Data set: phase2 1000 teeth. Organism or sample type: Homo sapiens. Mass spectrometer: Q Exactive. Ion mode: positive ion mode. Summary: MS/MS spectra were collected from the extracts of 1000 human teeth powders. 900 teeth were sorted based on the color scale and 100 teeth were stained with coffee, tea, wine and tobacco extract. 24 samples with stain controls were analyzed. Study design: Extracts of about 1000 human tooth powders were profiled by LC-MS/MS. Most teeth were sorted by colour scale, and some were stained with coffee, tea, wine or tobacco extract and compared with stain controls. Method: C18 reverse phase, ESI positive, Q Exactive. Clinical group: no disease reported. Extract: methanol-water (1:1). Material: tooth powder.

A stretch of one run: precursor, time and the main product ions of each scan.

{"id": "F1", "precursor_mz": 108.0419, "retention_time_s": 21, "ms2": [[108.0421, 1.00], [93.0573, 0.11], [85.0070, 0.04], [81.0449, 0.35], [80.0497, 0.41]]}

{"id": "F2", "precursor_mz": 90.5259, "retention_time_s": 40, "ms2": [[88.0233, 0.36], [79.0181, 1.00]]}

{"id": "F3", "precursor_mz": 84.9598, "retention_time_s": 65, "ms2": [[85.0843, 0.06], [85.0762, 0.14], [85.0650, 0.06], [85.0475, 0.12], [85.0397, 0.20], [85.0286, 0.12], [84.9599, 1.00]]}

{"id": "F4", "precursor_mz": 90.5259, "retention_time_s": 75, "ms2": [[88.0233, 0.48], [79.0181, 1.00]]}

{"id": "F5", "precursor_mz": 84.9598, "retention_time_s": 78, "ms2": [[85.0844, 0.05], [85.0762, 0.14], [85.0650, 0.05], [85.0476, 0.14], [85.0398, 0.19], [85.0287, 0.10], [84.9599, 1.00]]}

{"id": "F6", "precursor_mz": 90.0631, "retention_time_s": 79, "ms2": [[90.0633, 0.22], [88.0233, 0.42], [87.0040, 0.04], [79.0181, 1.00]]}

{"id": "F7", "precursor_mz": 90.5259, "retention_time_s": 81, "ms2": [[88.0232, 0.38], [79.0181, 1.00]]}

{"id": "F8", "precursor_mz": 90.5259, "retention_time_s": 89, "ms2": [[88.0233, 0.47], [79.0181, 1.00]]}

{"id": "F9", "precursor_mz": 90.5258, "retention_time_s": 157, "ms2": [[88.0231, 0.51], [79.0181, 1.00], [75.9214, 0.05]]}

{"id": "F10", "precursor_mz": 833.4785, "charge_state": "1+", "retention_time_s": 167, "ms2": [[510.2935, 0.06], [506.3323, 0.02], [421.2447, 0.05], [300.1551, 1.00], [211.1446, 0.03], [203.1027, 0.40], [195.1129, 0.04], [183.1493, 0.19], [126.0551, 0.04], [98.0602, 0.02], [86.0965, 0.03]]}

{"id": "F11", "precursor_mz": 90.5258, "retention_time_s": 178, "ms2": [[88.0231, 0.67], [87.8779, 0.10], [79.0180, 1.00]]}

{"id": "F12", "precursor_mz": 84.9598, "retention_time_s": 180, "ms2": [[85.0841, 0.04], [85.0761, 0.26], [85.0646, 0.04], [85.0480, 0.13], [85.0398, 0.39], [85.0286, 0.06], [84.9598, 1.00]]}
